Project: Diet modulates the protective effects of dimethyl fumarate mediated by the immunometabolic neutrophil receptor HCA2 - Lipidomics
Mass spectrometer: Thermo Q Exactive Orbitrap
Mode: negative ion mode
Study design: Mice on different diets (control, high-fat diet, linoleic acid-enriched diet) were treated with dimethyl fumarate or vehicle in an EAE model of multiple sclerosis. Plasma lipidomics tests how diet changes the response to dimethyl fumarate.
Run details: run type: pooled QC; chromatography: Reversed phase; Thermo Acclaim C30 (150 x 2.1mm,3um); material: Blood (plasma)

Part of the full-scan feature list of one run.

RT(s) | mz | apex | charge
283 | 994.5961 | 1.1e5 | 1
283 | 413.3653 | 1.1e5 | 1
283 | 1249.6948 | 1.1e5 | 1
283 | 656.8882 | 1.0e5 | -
283 | 1027.6653 | 1.0e5 | 1
283 | 471.3478 | 1.0e5 | 1
283 | 378.1547 | 9.6e4 | 1
283 | 602.9161 | 7.9e4 | -
283 | 871.5779 | 7.5e4 | 1
283 | 534.9282 | 7.5e4 | -
283 | 615.9471 | 6.6e4 | -
283 | 665.3586 | 6.3e4 | 1
283 | 452.9246 | 6.2e4 | -
283 | 632.4775 | 6.0e4 | 1
283 | 475.3296 | 5.8e4 | -
283 | 1203.6930 | 5.4e4 | 1
283 | 678.4834 | 5.3e4 | -
283 | 751.9232 | 5.0e4 | -
283 | 578.8714 | 4.8e4 | -
283 | 670.9043 | 4.7e4 | -
283 | 564.9380 | 4.2e4 | -
283 | 423.3500 | 4.0e4 | 1
283 | 510.8835 | 3.9e4 | -
283 | 311.2028 | 3.9e4 | -
283 | 819.9114 | 3.7e4 | -
283 | 646.8600 | 3.7e4 | -
286 | 441.0896 | 3.8e5 | 1
286 | 361.1646 | 2.3e5 | 1
286 | 293.1768 | 2.0e5 | 1
286 | 520.9123 | 1.8e5 | 1
286 | 515.3316 | 1.2e5 | 1
286 | 547.9595 | 9.1e4 | 1
286 | 528.3503 | 5.7e4 | 1
286 | 683.9354 | 5.2e4 | -
286 | 834.5543 | 5.1e4 | 1
286 | 495.3477 | 3.8e4 | 1
287 | 708.4908 | 5.8e5 | 1
287 | 281.2493 | 3.0e5 | -
287 | 349.2370 | 1.4e5 | -
287 | 381.1751 | 1.3e5 | -
287 | 473.3649 | 1.0e5 | 1
287 | 366.2272 | 1.0e5 | 1
287 | 440.0816 | 9.7e4 | -
287 | 947.5940 | 9.5e4 | 1
287 | 825.1526 | 5.3e4 | -
287 | 776.4782 | 5.2e4 | -
287 | 1265.6351 | 4.4e4 | 1
287 | 411.2079 | 4.2e4 | -
287 | 689.1764 | 4.1e4 | -
287 | 473.2842 | 3.8e4 | -
290 | 622.4113 | 2.4e5 | 1
290 | 562.3898 | 2.0e5 | 1
290 | 664.3839 | 1.6e5 | 1
290 | 732.3715 | 1.3e5 | 1
290 | 729.1813 | 1.3e5 | 1
290 | 800.3598 | 9.6e4 | 1
290 | 708.4306 | 9.5e4 | 1
290 | 868.3470 | 7.3e4 | 1
290 | 936.3347 | 6.8e4 | 1
290 | 472.1780 | 5.8e4 | -
290 | 407.1226 | 5.6e4 | -
290 | 1004.3225 | 5.6e4 | 1
290 | 663.4324 | 5.5e4 | -
290 | 632.9266 | 3.8e4 | -
290 | 410.1778 | 3.6e4 | -
290 | 427.1798 | 3.6e4 | -
291 | 666.4379 | 7.3e5 | 1
291 | 606.4164 | 3.6e5 | 1
291 | 663.4748 | 3.0e5 | 1
291 | 603.4530 | 2.8e5 | 1
291 | 701.5292 | 2.4e5 | 1
291 | 734.4258 | 7.5e4 | 1
291 | 311.2965 | 7.3e4 | 1
291 | 802.4138 | 5.6e4 | 1
291 | 734.5066 | 5.3e4 | 1
291 | 870.4014 | 5.0e4 | 1
291 | 1233.7006 | 4.9e4 | 1
291 | 731.4627 | 3.8e4 | 1
291 | 1072.3101 | 3.7e4 | -
295 | 958.5723 | 2.2e5 | 1
295 | 689.4897 | 1.7e5 | 1
295 | 629.4679 | 1.3e5 | -
297 | 752.5164 | 1.0e5 | -
299 | 1314.7187 | 5.0e5 | 1
299 | 645.3066 | 1.6e5 | -
299 | 648.4260 | 1.3e5 | -
299 | 588.4048 | 1.0e5 | -
299 | 475.3800 | 9.7e4 | -
299 | 760.5200 | 9.2e4 | -
301 | 523.2631 | 5.4e5 | 1
301 | 611.2349 | 3.6e5 | 1
301 | 873.2307 | 3.1e5 | 1
301 | 679.2225 | 2.8e5 | -
301 | 315.0415 | 2.6e5 | -
301 | 747.2108 | 2.5e5 | -
301 | 1294.5376 | 2.2e5 | -
301 | 941.2177 | 2.1e5 | -
301 | 900.2774 | 1.9e5 | -
301 | 1011.5577 | 1.5e5 | -
301 | 781.2809 | 1.3e5 | -
301 | 849.2692 | 1.1e5 | -
301 | 311.1684 | 1.0e5 | -
301 | 795.2150 | 7.4e4 | -
301 | 661.2342 | 6.5e4 | -
301 | 435.3493 | 5.5e4 | -
302 | 1157.5612 | 8.2e5 | 1
302 | 1441.8910 | 7.5e5 | 1
302 | 577.3182 | 7.5e5 | 1
302 | 491.3199 | 4.9e5 | 1
302 | 1225.5463 | 4.0e5 | 1
302 | 1510.8835 | 3.5e5 | -
302 | 595.2630 | 3.2e5 | 1
302 | 1419.9105 | 3.1e5 | 1
302 | 832.2902 | 3.0e5 | 1
302 | 968.2645 | 1.9e5 | -
302 | 1645.8544 | 1.9e5 | 1
302 | 1320.5832 | 1.8e5 | -
302 | 1361.5226 | 1.7e5 | -
302 | 1079.5451 | 1.6e5 | -
302 | 1038.5748 | 1.5e5 | -
302 | 425.3641 | 1.4e5 | -
302 | 731.2378 | 1.4e5 | -
302 | 663.2503 | 1.3e5 | -
302 | 1081.5444 | 1.3e5 | -
302 | 344.9981 | 1.2e5 | -
302 | 751.2708 | 1.0e5 | -
302 | 1174.5479 | 1.0e5 | -
302 | 1106.5625 | 1.0e5 | -
302 | 487.3792 | 1.0e5 | -
302 | 683.2831 | 9.5e4 | -
302 | 1215.5200 | 9.1e4 | -
302 | 574.4573 | 9.0e4 | -
302 | 300.0048 | 8.4e4 | -
302 | 615.2940 | 8.0e4 | -
302 | 781.4705 | 7.6e4 | -
304 | 737.2549 | 7.9e5 | 1
304 | 805.2430 | 4.5e5 | 1
304 | 593.4790 | 3.1e5 | 1
304 | 1231.6817 | 1.7e5 | -
304 | 815.1981 | 1.7e5 | -
304 | 713.2937 | 1.6e5 | -
304 | 987.6219 | 1.6e5 | -
304 | 727.2261 | 1.4e5 | -
304 | 591.2506 | 1.3e5 | -
304 | 659.2388 | 1.2e5 | -
304 | 917.2570 | 9.9e4 | -
304 | 1077.1927 | 9.3e4 | -
304 | 985.2451 | 7.7e4 | -
304 | 344.0052 | 7.0e4 | -
304 | 686.2578 | 5.6e4 | -
304 | 1053.2336 | 5.4e4 | -
306 | 778.5313 | 5.0e5 | 1
306 | 1009.2062 | 2.1e5 | -
306 | 459.3278 | 1.2e5 | -
308 | 752.5156 | 5.1e5 | 1
311 | 677.4884 | 1.0e5 | -
311 | 862.6068 | 8.9e4 | 1
311 | 605.4672 | 6.7e4 | -
311 | 534.9270 | 4.6e4 | -
312 | 617.4677 | 1.0e5 | 1
312 | 665.4900 | 8.0e4 | -
312 | 911.5712 | 7.5e4 | 1
312 | 547.9587 | 6.9e4 | -
312 | 670.9029 | 5.2e4 | -
312 | 724.8749 | 5.2e4 | -
312 | 615.9463 | 4.9e4 | -
312 | 709.5156 | 4.7e4 | -
315 | 978.5972 | 3.4e5 | 1
315 | 937.5841 | 8.9e4 | 1
315 | 1005.6333 | 7.9e4 | 1
315 | 449.3646 | 6.5e4 | -
315 | 440.0812 | 5.7e4 | -
315 | 550.3526 | 5.2e4 | -
315 | 1029.5957 | 4.6e4 | -
315 | 578.8701 | 4.5e4 | -
315 | 632.9263 | 3.8e4 | -
315 | 564.9377 | 3.6e4 | -
317 | 508.3570 | 4.1e5 | 1
317 | 722.5063 | 1.9e5 | 1
317 | 576.3450 | 8.2e4 | -
317 | 535.3089 | 6.1e4 | -
317 | 452.9238 | 4.9e4 | -
317 | 1215.6879 | 4.7e4 | -
317 | 1312.6795 | 3.8e4 | -
319 | 467.3209 | 7.5e5 | 1
319 | 573.4537 | 1.5e5 | -
319 | 564.2989 | 9.3e4 | -
319 | 534.3729 | 8.6e4 | 1
319 | 566.3641 | 8.0e4 | 1
319 | 609.4745 | 5.5e4 | -
321 | 676.5025 | 2.4e5 | -
321 | 547.3088 | 1.6e5 | 1
321 | 610.4109 | 7.9e4 | -
321 | 472.3477 | 6.9e4 | -
321 | 615.2964 | 6.7e4 | -
321 | 548.4100 | 6.2e4 | 1
321 | 608.4320 | 6.2e4 | 1
321 | 550.3892 | 5.0e4 | -
321 | 751.2717 | 4.8e4 | -
321 | 712.4797 | 4.4e4 | -
321 | 683.2845 | 4.3e4 | 1
321 | 518.3627 | 3.6e4 | -
322 | 492.3472 | 2.6e5 | 1
322 | 522.3944 | 1.9e5 | 1
322 | 582.4159 | 1.5e5 | 1
322 | 552.3689 | 6.0e4 | -
322 | 707.5005 | 3.9e4 | -
324 | 422.3078 | 1.1e5 | 1
324 | 446.3324 | 5.5e4 | -
326 | 509.3319 | 1.7e5 | 1
326 | 1360.7633 | 4.1e4 | 1
327 | 523.3782 | 5.1e4 | 1
327 | 502.3998 | 4.6e4 | -
329 | 494.3635 | 2.7e5 | 1
329 | 480.3110 | 7.1e4 | -
329 | 698.4799 | 6.4e4 | 1
329 | 463.3236 | 5.1e4 | -
331 | 660.5084 | 8.0e4 | 1
331 | 706.5144 | 7.5e4 | 1
333 | 803.2000 | 4.5e4 | -
333 | 804.2011 | 4.2e4 | 1
335 | 1277.7250 | 1.4e5 | 1
335 | 427.3229 | 7.1e4 | -
337 | 590.4470 | 2.7e5 | 1
337 | 734.5060 | 1.3e5 | 1
337 | 650.4426 | 4.9e4 | -
339 | 522.3722 | 5.9e4 | -
341 | 673.3942 | 5.0e5 | 1
341 | 818.5571 | 1.6e5 | -
341 | 830.5237 | 1.5e5 | -
341 | 741.3813 | 1.5e5 | -
341 | 503.4113 | 1.0e5 | -
344 | 759.4918 | 3.1e5 | -
344 | 572.4359 | 2.5e5 | -
344 | 923.5071 | 2.4e5 | -
344 | 827.4794 | 2.3e5 | -
344 | 315.0416 | 1.9e5 | -
344 | 963.4533 | 1.5e5 | -
347 | 1008.4703 | 7.4e5 | 1
347 | 634.4467 | 5.9e5 | -
347 | 1076.4594 | 4.5e5 | -
347 | 821.4978 | 4.2e5 | 1
347 | 1144.4456 | 3.4e5 | -
347 | 848.5340 | 2.9e5 | -
347 | 930.4548 | 2.1e5 | -
347 | 378.1539 | 1.5e5 | -
347 | 895.4670 | 1.5e5 | -
347 | 459.3272 | 1.5e5 | -
347 | 656.8867 | 1.0e5 | -
349 | 383.1898 | 4.6e5 | -
349 | 590.4204 | 3.8e5 | 1
349 | 361.1636 | 2.8e5 | -
349 | 283.2644 | 2.7e5 | -
349 | 441.0885 | 2.3e5 | -
349 | 501.3954 | 2.1e5 | -
349 | 293.1762 | 1.7e5 | -
349 | 520.9112 | 1.6e5 | -
349 | 651.4444 | 1.1e5 | -
349 | 351.2521 | 1.1e5 | -
349 | 575.4690 | 1.1e5 | -
349 | 842.5571 | 9.9e4 | -
349 | 344.0050 | 6.5e4 | -
352 | 657.4988 | 3.4e5 | -
352 | 588.8989 | 1.9e5 | -
352 | 853.4949 | 1.1e5 | -
352 | 1411.7395 | 8.0e4 | -
353 | 670.9029 | 6.1e4 | -
353 | 781.5501 | 5.7e4 | -
356 | 624.4264 | 6.1e5 | 1
356 | 564.4047 | 5.2e5 | 1
356 | 720.4844 | 1.6e5 | 1
356 | 865.5052 | 1.0e5 | 1
356 | 896.3779 | 4.9e4 | -
356 | 860.5695 | 3.7e4 | -
358 | 692.4148 | 9.3e4 | -
358 | 619.4234 | 8.0e4 | -
358 | 593.4071 | 6.2e4 | -
358 | 760.4020 | 5.9e4 | -
358 | 971.6267 | 5.7e4 | -
358 | 660.4633 | 5.7e4 | 1
358 | 828.3902 | 4.9e4 | -
358 | 901.5484 | 4.5e4 | 1
361 | 770.5002 | 1.1e5 | 1
361 | 1443.7860 | 4.7e4 | 1
361 | 1259.7137 | 4.7e4 | 1
363 | 1368.7668 | 1.6e5 | 1
363 | 642.4969 | 4.7e4 | 1
363 | 786.5110 | 4.3e4 | -
363 | 688.5035 | 4.3e4 | -
363 | 594.3937 | 4.1e4 | 1
365 | 602.4477 | 4.0e5 | 1
365 | 536.3889 | 2.4e5 | 1
365 | 490.3582 | 9.9e4 | 1
366 | 572.4366 | 8.2e4 | -
366 | 866.5574 | 6.0e4 | 1
366 | 806.5644 | 5.1e4 | 1
366 | 604.3771 | 4.6e4 | 1
366 | 778.5319 | 4.0e4 | 1
366 | 655.4235 | 3.6e4 | 1
368 | 560.4365 | 8.1e5 | 1
368 | 590.4472 | 3.4e5 | 1
368 | 842.5576 | 1.6e5 | 1
368 | 640.3696 | 8.8e4 | 1
369 | 691.4583 | 4.3e4 | 1
371 | 780.5474 | 4.0e5 | 1
371 | 693.5209 | 1.0e5 | 1
371 | 633.4991 | 6.8e4 | 1
371 | 848.5356 | 5.9e4 | 1
371 | 814.4884 | 4.9e4 | 1
371 | 882.4757 | 4.1e4 | 1
373 | 746.5000 | 5.2e5 | 1
373 | 686.4785 | 1.4e5 | 1
373 | 841.5038 | 8.8e4 | 1
373 | 1550.8457 | 6.1e4 | 1
373 | 950.4623 | 4.1e4 | 1
374 | 820.5727 | 4.0e4 | -
376 | 579.3915 | 3.0e5 | 1
376 | 705.5203 | 2.7e5 | 1
376 | 753.4576 | 2.0e5 | 1
376 | 645.4992 | 1.2e5 | 1
376 | 601.3736 | 7.8e4 | 1
376 | 818.5572 | 6.3e4 | 1
376 | 737.5492 | 6.2e4 | 1
376 | 855.5055 | 4.2e4 | -
378 | 762.5096 | 1.2e5 | 1
378 | 1339.7070 | 8.8e4 | 1
378 | 672.4505 | 5.5e4 | 1
378 | 1004.1899 | 4.9e4 | 1
380 | 586.4520 | 1.0e5 | -
382 | 750.5373 | 6.2e5 | 1
382 | 607.4229 | 2.0e5 | 1
382 | 779.4731 | 1.7e5 | 1
382 | 818.5227 | 9.2e4 | 1
382 | 767.5284 | 5.2e4 | -
382 | 769.5518 | 4.2e4 | 1
382 | 886.5145 | 4.2e4 | -
382 | 597.3943 | 3.8e4 | 1
383 | 704.5333 | 6.5e5 | 1
383 | 1534.8499 | 2.9e5 | 1
383 | 740.5104 | 1.3e5 | 1
383 | 911.4627 | 1.1e5 | 2
383 | 877.2181 | 8.2e4 | 1
383 | 534.9267 | 5.2e4 | -
383 | 919.4608 | 4.5e4 | 1
383 | 792.8620 | 3.7e4 | -
386 | 1356.7656 | 3.7e5 | 1
386 | 1119.7163 | 3.2e5 | 1
386 | 817.5044 | 1.7e5 | -
386 | 619.4227 | 9.1e4 | 1
386 | 903.4652 | 8.1e4 | 2
386 | 637.4334 | 4.6e4 | -
386 | 1234.7424 | 4.0e4 | -
386 | 587.4550 | 3.7e4 | -
387 | 616.4625 | 3.6e5 | 1
387 | 735.5309 | 2.1e5 | 1
387 | 1424.7538 | 8.1e4 | 1
387 | 1133.6947 | 5.2e4 | 1
387 | 885.4916 | 4.4e4 | -
387 | 803.5187 | 4.1e4 | 1
387 | 1182.7111 | 3.8e4 | 1
388 | 555.4636 | 2.7e5 | 1
388 | 782.5003 | 9.7e4 | 1
388 | 675.5089 | 9.0e4 | 1
388 | 623.4510 | 4.6e4 | 1
388 | 1269.7355 | 4.6e4 | 1
388 | 731.5358 | 4.3e4 | 1
388 | 578.8695 | 4.1e4 | -
388 | 897.4772 | 3.7e4 | -
390 | 854.4994 | 3.5e5 | -
390 | 829.4889 | 3.4e5 | 1
390 | 1388.7913 | 1.6e5 | 1
390 | 925.5230 | 1.6e5 | 1
390 | 738.5090 | 1.3e5 | 1
390 | 710.4272 | 1.0e5 | -
390 | 1323.7100 | 6.9e4 | 1
390 | 796.5152 | 6.7e4 | 1
390 | 876.4825 | 6.1e4 | 1
390 | 738.8897 | 4.1e4 | -
390 | 947.5044 | 3.9e4 | 1
390 | 1118.3526 | 3.7e4 | -
390 | 944.4690 | 3.7e4 | -
391 | 642.4397 | 2.1e5 | 1
391 | 778.4148 | 9.9e4 | 1
391 | 577.4511 | 9.7e4 | -
391 | 659.4293 | 8.4e4 | 1
391 | 914.3907 | 7.4e4 | -
391 | 846.4027 | 6.9e4 | 1
391 | 766.5258 | 4.9e4 | -
391 | 982.3777 | 4.8e4 | -
391 | 1050.3647 | 4.1e4 | -
391 | 674.3761 | 3.9e4 | -
391 | 1081.6650 | 3.9e4 | -
394 | 857.5188 | 1.2e5 | 1
394 | 636.2743 | 4.9e4 | 1
394 | 665.4411 | 3.8e4 | -
396 | 636.4626 | 4.4e4 | 1
396 | 612.4677 | 3.8e4 | -
397 | 805.4888 | 1.6e5 | 1
397 | 872.5469 | 1.5e5 | 1
397 | 638.4417 | 1.2e5 | 1
